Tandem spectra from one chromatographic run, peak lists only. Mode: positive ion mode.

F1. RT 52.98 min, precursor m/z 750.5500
184.0726   100%; 185.0764   23%; 186.0770   11%

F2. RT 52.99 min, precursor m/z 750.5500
184.0219   85%; 185.0060   21%; 359.2251   10%; 361.2363   17%; 364.2305   100%; 387.2665   48%; 390.2484   71%; 392.2615   35%; 609.5505   13%; 732.5478   34%

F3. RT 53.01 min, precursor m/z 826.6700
184.0234   47%; 185.0058   7%; 627.5662   100%; 641.6829   5%; 685.6498   19%; 767.5531   11%; 783.5842   24%; 784.5868   8%; 808.6340   22%

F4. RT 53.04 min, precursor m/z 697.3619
305.2790   13%; 323.2834   68%; 340.0099   17%; 585.4086   9%; 641.4769   100%; 680.2158   63%

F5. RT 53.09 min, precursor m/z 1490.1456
718.6576   57%; 732.7477   34%; 742.6965   19%; 744.7689   54%; 746.5834   67%; 758.7477   46%; 760.6505   36%; 768.6686   21%; 772.6398   100%; 774.7134   46%

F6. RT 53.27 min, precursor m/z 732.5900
184.0218   64%; 339.2982   16%; 340.2952   26%; 341.2917   16%; 365.2661   5%; 392.3043   64%; 393.3060   100%; 394.3135   66%; 591.5995   32%; 714.6201   33%

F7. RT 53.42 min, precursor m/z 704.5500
184.0124   17%; 313.2496   19%; 364.2508   12%; 392.2842   100%; 686.5842   18%

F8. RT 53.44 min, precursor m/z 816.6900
184.0122   100%; 184.9983   22%; 186.0025   12%; 631.5956   9%; 757.5341   8%; 797.7175   10%; 798.7330   17%

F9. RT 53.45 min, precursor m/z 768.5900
184.0209   23%; 377.3046   5%; 392.3026   15%; 627.5500   100%; 628.2960   5%; 709.5492   10%

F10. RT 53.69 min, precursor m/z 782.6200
184.0707   24%; 390.3123   14%; 420.3583   23%; 421.3560   34%; 422.3365   19%; 602.6254   100%; 620.6391   44%; 641.6343   27%; 723.5392   38%; 764.6458   13%

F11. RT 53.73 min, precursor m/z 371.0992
91.0571   21%; 149.0442   8%; 266.9978   5%; 268.9769   8%; 281.0503   5%; 285.0084   100%; 299.0606   11%; 355.0685   7%

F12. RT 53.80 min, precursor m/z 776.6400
184.0234   100%; 185.0113   24%; 186.0028   7%; 385.2672   10%; 392.2692   25%; 652.6406   17%; 758.6044   5%

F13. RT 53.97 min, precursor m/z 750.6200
184.0228   100%; 185.0132   32%; 186.0185   13%; 361.2639   15%; 364.2458   81%; 387.2751   38%; 390.2650   58%; 392.2738   20%; 609.5531   9%; 732.5520   21%

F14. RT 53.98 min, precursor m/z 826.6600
184.0101   100%; 184.9837   10%; 627.5792   52%; 685.6760   5%; 767.6296   5%

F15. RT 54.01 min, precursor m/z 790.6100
184.0242   27%; 185.0263   7%; 605.5886   100%; 649.5807   10%

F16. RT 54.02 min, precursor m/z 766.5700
184.0276   54%; 378.2795   6%; 406.2981   12%; 526.3611   6%; 625.5443   100%; 707.5373   19%; 723.5081   5%; 748.6296   4%

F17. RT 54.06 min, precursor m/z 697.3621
305.2755   15%; 323.3049   100%; 339.9779   22%; 529.3821   7%; 573.5417   6%; 641.5145   43%; 678.6309   4%; 679.7726   40%; 680.3886   56%

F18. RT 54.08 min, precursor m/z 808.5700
184.0321   48%; 420.3286   22%; 421.3322   31%; 422.3471   13%; 628.6387   100%; 630.6667   11%; 646.6567   43%; 667.6575   35%; 749.5554   31%; 790.6588   11%

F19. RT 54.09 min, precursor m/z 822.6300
184.0386   100%; 185.0121   5%; 549.5161   8%; 551.5607   7%; 637.5497   5%; 639.6473   5%; 681.6282   74%; 763.6251   53%; 764.5961   6%; 779.6164   10%

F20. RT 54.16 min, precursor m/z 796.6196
184.0118   100%; 184.9930   5%; 613.5847   5%; 616.6365   6%; 655.5876   65%; 736.6112   10%; 737.5405   100%; 738.1978   4%

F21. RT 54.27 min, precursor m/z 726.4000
333.3370   9%; 334.3215   25%; 339.9779   20%; 351.3309   37%; 352.3274   100%; 363.2490   8%; 364.2370   26%; 365.2274   9%; 708.6989   17%; 709.3902   62%

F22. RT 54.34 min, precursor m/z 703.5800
184.0488   100%; 339.2704   8%; 340.2851   8%; 364.2526   32%; 365.2668   29%; 685.6006   24%

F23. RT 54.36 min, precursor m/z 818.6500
184.0201   100%; 185.0002   18%; 186.0107   5%; 633.6292   18%; 677.5805   5%; 759.5605   13%

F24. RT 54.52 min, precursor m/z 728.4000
334.3083   21%; 341.9570   16%; 351.3481   30%; 352.3581   100%; 353.3636   22%; 354.4304   24%; 390.2826   64%; 392.3226   48%; 710.6381   40%; 711.4068   90%

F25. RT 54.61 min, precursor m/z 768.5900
184.0225   23%; 627.5513   100%; 709.5493   12%

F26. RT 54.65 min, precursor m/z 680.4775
568.3239   7%; 623.4703   19%; 624.4503   100%; 662.5248   50%; 663.6014   17%

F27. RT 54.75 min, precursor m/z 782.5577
184.0305   55%; 391.3161   17%; 392.2902   45%; 420.3274   12%; 421.3298   8%; 599.5520   18%; 602.6155   18%; 641.6379   74%; 723.5194   100%; 764.6426   12%

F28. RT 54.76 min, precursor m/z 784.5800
184.0071   100%; 184.9256   6%; 392.2937   6%; 393.2904   9%; 601.5554   6%; 604.6242   6%; 643.6262   31%; 724.5367   28%; 725.5403   39%; 766.6801   10%

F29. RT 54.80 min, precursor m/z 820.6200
184.0013   100%; 184.9458   8%; 361.2388   10%; 460.3418   65%; 549.4952   13%; 635.5894   7%; 679.6046   20%; 761.5513   17%; 802.6849   13%; 820.6253   12%

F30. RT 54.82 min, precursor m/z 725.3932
333.3041   24%; 339.9655   19%; 351.3190   100%; 708.2825   53%

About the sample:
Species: Homo sapiens
Mass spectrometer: LTQ Orbitrap Velos
Preparation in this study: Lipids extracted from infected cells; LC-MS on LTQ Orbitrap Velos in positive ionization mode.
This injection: material: cells; method: lipidomics, positive ionization, LTQ Orbitrap Velos; dose: MOI 5; strain: 2B4; treatment: mock infection; time: 12 h post-infection
Dataset: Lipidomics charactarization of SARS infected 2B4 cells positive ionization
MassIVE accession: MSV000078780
